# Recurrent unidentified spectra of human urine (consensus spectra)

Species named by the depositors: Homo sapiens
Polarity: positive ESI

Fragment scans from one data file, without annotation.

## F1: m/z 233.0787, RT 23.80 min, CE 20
Ion m/z             relative abundance
56.965              2
84.960              9
119.002             11
137.012             13
139.988             3
142.018             4
160.028             10
163.028             48
175.131             5
181.039             50
186.044             15
189.044             5
204.055             38
205.038             4
207.054             100
212.922             13
213.920             5
215.089             12
225.065             11
227.070             4
228.055             4
230.070             31
233.080             75

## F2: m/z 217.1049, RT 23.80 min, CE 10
Ion m/z             relative abundance
217.105             100

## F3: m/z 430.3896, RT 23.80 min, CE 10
Ion m/z             relative abundance
311.295             2
430.389             100

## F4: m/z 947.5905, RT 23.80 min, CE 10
Ion m/z             relative abundance
117.086             1
175.128             1
947.590             100

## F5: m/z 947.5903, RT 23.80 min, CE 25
Ion m/z             relative abundance
59.044              1
89.054              2
117.086             1
133.081             1
286.986             2
302.960             2
320.962             2
341.301             1
587.225             1
607.192             1
947.590             100

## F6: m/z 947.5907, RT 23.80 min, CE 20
Ion m/z             relative abundance
59.044              1
87.039              1
89.054              2
117.086             1
133.081             2
177.107             1
286.986             1
302.960             1
341.301             1
587.224             1
607.193             2
947.590             100

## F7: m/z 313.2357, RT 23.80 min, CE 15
Ion m/z             relative abundance
91.054              1
96.922              1
149.023             1
161.969             2
162.968             3
178.225             1
184.986             2
185.983             2
248.901             11
265.914             1
266.911             22
267.929             10
271.917             7
277.096             2
284.922             2
285.940             9
289.842             4
289.928             10
290.840             5
290.888             4
290.914             1
290.929             1
290.945             6
308.901             3
308.957             3
313.236             100

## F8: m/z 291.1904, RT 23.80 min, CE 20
Ion m/z             relative abundance
291.191             100

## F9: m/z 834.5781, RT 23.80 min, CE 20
Ion m/z             relative abundance
87.040              3
89.055              18
133.082             24
177.108             12
221.135             3
227.197             100
228.200             4
271.223             4
359.276             4
834.578             4

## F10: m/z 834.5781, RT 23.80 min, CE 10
Ion m/z             relative abundance
133.081             1
177.108             1
227.197             6
359.276             1
575.501             1
817.550             6
834.576             100

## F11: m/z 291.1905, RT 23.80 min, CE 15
Ion m/z             relative abundance
291.191             100

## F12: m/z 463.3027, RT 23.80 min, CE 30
Ion m/z             relative abundance
337.162             1
463.303             100

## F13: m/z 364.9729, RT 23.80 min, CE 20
Ion m/z             relative abundance
80.948              8
82.945              3
90.977              4
173.079             3
184.028             4
202.039             3
228.998             100
230.994             2
234.992             3
247.002             10
310.950             9
328.962             3
346.927             2

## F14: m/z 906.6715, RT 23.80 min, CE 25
Ion m/z             relative abundance
57.028              12
59.044              100
87.039              4
99.076              8
101.091             5
114.061             3
115.071             14
117.086             62
157.118             5
175.128             19
233.171             5
283.015             5
286.986             7

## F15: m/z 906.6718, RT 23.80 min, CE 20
Ion m/z             relative abundance
57.028              9
59.044              85
87.039              2
99.076              8
101.091             7
114.062             2
115.071             18
117.086             100
157.118             7
159.133             4
175.128             54
233.171             21
283.015             4
286.987             3
291.213             6
349.255             2

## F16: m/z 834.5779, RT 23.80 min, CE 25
Ion m/z             relative abundance
87.040              4
89.055              24
133.082             21
177.108             6
227.197             100
228.200             4
271.223             3

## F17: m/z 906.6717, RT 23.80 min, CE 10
Ion m/z             relative abundance
59.044              7
101.091             1
115.071             5
117.086             22
159.133             1
173.113             1
175.128             29
231.155             2
233.171             23
251.181             1
291.213             15
309.223             1
349.255             10
367.266             1
407.297             8
425.308             1
429.086             1
465.339             6
483.350             1
523.381             4
581.423             2
628.536             1
629.544             1
639.466             1
697.510             1
889.645             16
890.649             2
906.670             100

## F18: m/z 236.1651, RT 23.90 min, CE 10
Ion m/z             relative abundance
81.028              3
84.960              4
98.945              3
118.037             3
126.862             4
139.988             4
141.983             4
171.944             14
178.229             5
190.047             8
194.938             6
194.961             44
194.995             3
208.058             11
212.870             4
212.947             29
212.971             4
213.012             4
213.044             7
213.080             9
213.923             11
224.038             4
230.882             5
230.957             12
231.074             3
231.886             8
231.933             4
236.163             100

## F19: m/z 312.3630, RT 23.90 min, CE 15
Ion m/z             relative abundance
247.904             1
248.901             1
312.363             100

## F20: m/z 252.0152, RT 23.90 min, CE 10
Ion m/z             relative abundance
53.038              2
63.051              4
80.948              4
83.986              2
91.985              4
112.885             4
113.002             2
122.058             100
127.024             4
143.892             2
184.889             12
189.044             24
192.930             5
207.015             7
207.054             25
210.992             12
211.009             11
211.025             34
228.923             5
229.036             44
246.109             3
252.015             10

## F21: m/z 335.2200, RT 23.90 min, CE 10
Ion m/z             relative abundance
54.957              1
63.895              1
89.060              1
149.024             3
184.889             1
195.122             1
205.086             1
252.859             5
253.859             1
269.873             1
270.870             17
271.869             6
288.880             6
289.880             1
293.847             2
293.885             19
293.922             1
293.943             1
294.884             7
294.942             1
311.859             1
311.896             10
312.022             1
312.874             1
312.896             3
316.713             1
330.885             1
335.220             100

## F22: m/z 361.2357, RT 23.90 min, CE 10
Ion m/z             relative abundance
75.013              1
80.948              2
82.945              1
92.057              1
117.040             1
220.935             7
314.847             2
319.849             9
320.847             9
337.860             7
337.923             1
338.857             8
347.242             1
355.833             2
361.236             100

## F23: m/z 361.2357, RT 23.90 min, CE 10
Ion m/z             relative abundance
57.057              2
80.948              4
82.945              3
99.910              2
117.925             2
132.013             2
146.105             2
176.163             2
183.024             2
218.816             2
220.935             10
271.801             1
297.865             2
301.977             1
312.742             2
319.849             5
320.847             7
337.858             4
337.924             3
338.859             5
342.173             2
361.236             100

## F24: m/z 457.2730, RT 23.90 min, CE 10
Ion m/z             relative abundance
457.273             100

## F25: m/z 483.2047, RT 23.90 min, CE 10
Ion m/z             relative abundance
118.091             1
128.944             1
131.086             2
167.059             2
217.139             2
252.771             2
291.145             2
291.685             2
301.877             2
334.916             3
337.109             2
344.876             3
362.886             5
380.898             2
398.105             1
403.949             2
409.169             2
442.774             2
452.946             1
454.950             2
459.820             2
460.050             6
483.204             100

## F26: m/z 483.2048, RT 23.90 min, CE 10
Ion m/z             relative abundance
128.128             4
140.105             5
153.880             4
206.755             4
236.945             5
237.802             4
252.080             2
314.840             4
315.341             5
483.203             100

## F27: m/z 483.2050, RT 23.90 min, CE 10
Ion m/z             relative abundance
80.049              1
102.927             2
124.991             2
137.102             2
150.910             2
178.227             2
210.152             1
249.282             2
251.167             2
301.875             3
302.819             2
316.302             2
327.310             2
337.110             3
362.887             3
434.143             2
441.773             3
483.204             100

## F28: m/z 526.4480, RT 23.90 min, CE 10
Ion m/z             relative abundance
81.003              4
138.865             5
150.043             3
178.226             8
189.818             6
203.058             4
237.902             4
240.111             5
254.170             5
282.038             5
332.818             4
382.062             5
429.842             5
493.223             5
523.170             5
526.447             100

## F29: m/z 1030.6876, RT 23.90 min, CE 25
Ion m/z             relative abundance
57.064              7
71.080              22
73.059              5
85.095              15
87.038              39
89.054              100
117.086             5
121.059             6
131.065             12
133.080             68
147.075             7
149.091             4
163.106             3
165.086             6
175.091             7
177.107             17
191.102             3
193.117             3
209.112             2
211.128             2
221.133             2
247.201             24
273.217             5
289.248             3
291.227             30

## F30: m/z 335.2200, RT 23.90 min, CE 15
Ion m/z             relative abundance
80.948              2
89.060              1
133.086             1
149.024             4
176.824             1
195.123             1
220.936             1
233.735             1
252.859             6
253.858             1
269.872             1
270.870             25
271.868             10
288.880             11
288.969             1
289.879             3
292.890             1
293.847             1
293.866             1
293.886             7
294.885             3
305.805             1
306.906             1
311.896             4
312.897             2
313.109             1
333.129             1
335.220             100

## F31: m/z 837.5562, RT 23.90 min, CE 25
Ion m/z             relative abundance
57.065              7
71.081              24
73.060              3
85.097              16
87.040              37
89.055              100
117.087             3
121.061             7
131.066             11
133.082             62
147.076             7
149.092             5
163.108             2
165.087             6
175.093             5
177.108             11
191.103             3
193.118             3
247.202             20
273.218             3
289.249             2
291.229             23

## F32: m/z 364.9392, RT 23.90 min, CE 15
Ion m/z             relative abundance
80.948              5
90.977              2
228.998             100
247.002             7
250.860             3
296.866             7
310.951             5
323.927             3
328.921             3
328.962             6
346.928             5

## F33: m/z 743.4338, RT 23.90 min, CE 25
Ion m/z             relative abundance
133.085             1
178.228             1
743.434             100

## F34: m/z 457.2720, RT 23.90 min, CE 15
Ion m/z             relative abundance
456.767             1
457.273             100

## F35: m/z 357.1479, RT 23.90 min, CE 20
Ion m/z             relative abundance
178.227             1
192.831             1
217.970             1
220.934             3
246.899             1
346.999             1
357.148             100

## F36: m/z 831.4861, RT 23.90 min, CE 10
Ion m/z             relative abundance
355.069             2
831.486             100

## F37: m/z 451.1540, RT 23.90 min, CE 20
Ion m/z             relative abundance
51.026              2
80.948              5
107.967             4
132.951             3
347.999             4
380.778             4
393.211             5
410.130             7
423.136             5
427.719             4
428.140             100
428.177             4
428.715             4
442.153             4
446.151             59
446.188             5
451.156             18

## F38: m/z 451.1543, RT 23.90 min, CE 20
Ion m/z             relative abundance
80.948              7
107.967             4
112.963             2
141.820             3
163.113             4
163.213             3
166.880             3
178.226             14
314.846             4
367.048             3
375.438             3
402.454             3
405.125             4
410.132             7
426.197             3
428.140             100
428.177             7
446.151             61
446.188             6
451.156             19

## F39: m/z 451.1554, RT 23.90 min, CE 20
Ion m/z             relative abundance
51.046              4
62.083              2
102.928             2
118.106             3
127.020             4
176.944             4
227.735             3
251.943             3
277.727             4
365.771             4
405.128             5
410.131             15
423.138             4
428.141             100
428.177             6
445.457             4
446.152             59
446.189             5
451.159             15

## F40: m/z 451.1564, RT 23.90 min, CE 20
Ion m/z             relative abundance
80.948              5
90.977              3
101.011             2
111.992             2
134.946             3
260.896             3
303.012             3
314.847             7
410.130             14
423.135             4
428.140             100
428.175             3
446.115             4
446.151             66
446.188             7
451.157             25

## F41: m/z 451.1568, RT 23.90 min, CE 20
Ion m/z             relative abundance
72.893              3
80.948              10
146.141             3
178.226             12
214.025             4
222.751             4
258.010             3
265.828             4
314.848             12
334.105             4
383.738             4
408.162             3
410.132             9
419.276             4
423.135             6
428.141             75
428.176             5
446.115             7
446.151             100
446.188             11
451.159             22

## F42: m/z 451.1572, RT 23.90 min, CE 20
Ion m/z             relative abundance
80.948              5
143.002             3
193.002             3
303.762             3
314.847             7
348.184             4
382.835             4
410.132             11
423.134             4
428.141             100
428.177             6
446.152             56
446.189             8
451.158             23

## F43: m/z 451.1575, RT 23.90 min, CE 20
Ion m/z             relative abundance
77.882              3
121.981             3
178.227             12
181.923             3
340.916             4
357.431             4
410.130             11
428.141             100
428.177             5
429.139             6
446.152             58
446.189             6
451.156             20

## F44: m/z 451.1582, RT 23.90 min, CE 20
Ion m/z             relative abundance
88.084              3
91.886              4
146.838             2
178.227             15
188.992             4
265.768             2
341.744             3
366.888             4
393.144             4
410.132             13
423.136             7
428.140             65
429.139             6
446.152             100
446.189             11
451.158             31

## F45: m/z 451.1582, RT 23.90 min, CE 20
Ion m/z             relative abundance
89.060              3
90.919              4
100.895             3
133.086             4
199.240             3
204.031             3
247.152             3
263.115             3
348.184             4
354.210             3
361.241             4
364.984             4
369.268             4
397.114             3
405.126             4
410.132             7
421.108             3
423.136             6
428.141             100
428.177             4
429.139             5
433.923             4
442.155             3
446.152             66
446.188             6
451.159             24

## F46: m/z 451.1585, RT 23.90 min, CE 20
Ion m/z             relative abundance
66.089              3
129.088             3
133.086             4
181.173             3
237.904             3
252.042             3
271.854             3
298.828             3
303.021             3
410.131             6
412.867             3
420.384             3
428.141             100
428.179             6
429.139             4
446.152             53
446.189             5
451.157             13

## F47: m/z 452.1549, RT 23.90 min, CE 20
Ion m/z             relative abundance
91.107              2
102.129             3
126.941             2
163.134             4
225.023             2
245.236             2
317.196             4
346.072             2
348.108             3
411.129             12
424.133             3
429.139             100
443.155             4
447.151             27
447.189             4
452.155             19

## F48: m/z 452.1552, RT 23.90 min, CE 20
Ion m/z             relative abundance
317.196             2
388.113             3
411.130             10
424.132             2
429.139             100
447.151             25
452.156             17

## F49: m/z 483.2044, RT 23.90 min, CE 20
Ion m/z             relative abundance
80.948              6
88.066              4
90.977              4
125.158             3
143.910             4
144.007             2
146.980             3
214.917             5
251.898             5
301.876             14
319.885             7
337.109             87
344.876             8
345.312             4
355.120             18
362.887             8
380.898             5
383.114             4
409.325             4
411.035             4
434.999             4
453.329             4
454.250             4
459.754             4
483.203             100

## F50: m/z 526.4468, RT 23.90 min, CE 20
Ion m/z             relative abundance
62.993              2
90.977              4
100.108             3
107.967             4
133.086             3
178.226             8
199.133             17
201.840             3
261.955             3
283.263             22
309.899             3
322.195             3
357.147             5
357.993             3
458.356             3
469.216             3
488.503             3
513.844             3
526.447             100

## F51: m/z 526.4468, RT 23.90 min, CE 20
Ion m/z             relative abundance
68.039              3
80.948              5
103.998             3
199.133             16
234.818             3
241.210             3
281.777             3
283.264             23
357.147             7
407.125             2
460.783             3
462.081             3
497.160             3
522.460             3
526.447             100
